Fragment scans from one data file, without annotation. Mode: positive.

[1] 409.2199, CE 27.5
151.0757 1
152.0788 1
323.1270 1
409.2191 100

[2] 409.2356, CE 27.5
55.0551 17
67.0551 11
69.0707 13
79.0547 9
81.0708 14
91.0550 12
93.0706 19
95.0859 11
105.0708 15
107.0858 9
109.1016 9
133.1013 8
145.1017 10
151.0755 12
159.1189 8
264.1852 9
317.2494 9
335.1904 11
373.1707 10
409.2356 100

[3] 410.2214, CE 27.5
55.0550 4
56.9656 22
81.0705 3
83.0860 3
199.0638 5
213.0793 12
217.0746 3
225.0800 6
229.0745 11
231.0903 10
238.1805 4
239.0947 5
241.1114 10
243.0900 3
247.0853 5
251.0956 9
255.0903 4
259.1211 10
261.0763 4
269.1058 46
273.1003 2
287.1169 16
292.1215 2
333.1731 19
337.0700 3
349.0701 5
351.1841 35
363.0855 3
369.1947 100
370.1981 7
374.1994 4
379.0815 3
387.2052 72
388.2099 3
393.0966 4
410.2196 14

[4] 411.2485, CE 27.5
62.9825 3
79.0548 1
81.0706 1
93.0704 1
95.0861 1
113.0001 4
169.0259 3
299.2579 1
389.2525 2
393.2372 100
394.2404 6
411.2476 14

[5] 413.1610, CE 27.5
56.9656 1
81.0705 1
185.0488 1
199.0646 1
210.9902 1
217.0743 1
237.0425 1
331.1577 4
333.1913 2
349.1680 12
350.1753 1
353.1435 1
372.1861 1
413.1607 100

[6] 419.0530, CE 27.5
54.9762 12
56.9656 11
67.0551 20
69.0706 23
79.0549 14
81.0705 13
93.1071 10
97.0650 11
109.1017 12
135.0440 31
136.0481 12
151.0750 21
152.0789 11
158.0420 13
210.8192 11
414.0892 12
419.0530 100

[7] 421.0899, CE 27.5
55.0551 1
67.0550 1
69.0709 1
79.0552 1
91.0549 1
93.0703 1
95.0862 1
105.0706 1
119.0855 1
151.0755 1
181.0857 1
233.1546 1
335.1831 1
385.2390 2
391.0809 1
403.2469 1
421.0896 100

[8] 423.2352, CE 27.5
151.0755 1
152.0786 1
423.2354 100

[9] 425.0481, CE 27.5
82.9985 3
101.0087 12
112.8960 4
113.0086 4
119.0191 23
127.0241 3
131.0189 5
143.0189 36
145.0344 8
155.0187 14
157.0344 8
161.0294 45
167.0189 9
169.0347 4
171.0506 2
173.0294 20
179.0191 3
185.0295 33
186.0317 2
187.0457 4
191.0400 4
197.0295 11
203.0396 17
215.0404 6
221.0504 5
227.0394 9
245.0506 100
246.0510 4
257.0505 5
263.0607 27
275.0608 16
293.0716 5
305.0712 15
335.0817 3
365.0919 8
425.0479 6

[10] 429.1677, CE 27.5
52.8925 5
69.9704 5
69.9735 12
94.0764 5
194.0983 5
218.8368 5
409.3448 5
429.1679 100

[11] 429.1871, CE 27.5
69.0706 1
74.0244 1
93.0576 1
121.0650 1
136.0757 100
137.0792 3
164.0704 2
217.0968 1
263.1026 6
264.0854 1
281.1130 7

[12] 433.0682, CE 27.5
53.9777 20
56.0414 21
70.0830 51
329.0331 26
419.3077 27
433.0699 100

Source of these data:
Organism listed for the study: Rostellularia procumbens
Mass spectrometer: Q Exactive
Title: Reference metabolome of Rostellularia procumbens, several tissues, redundant spectra removed
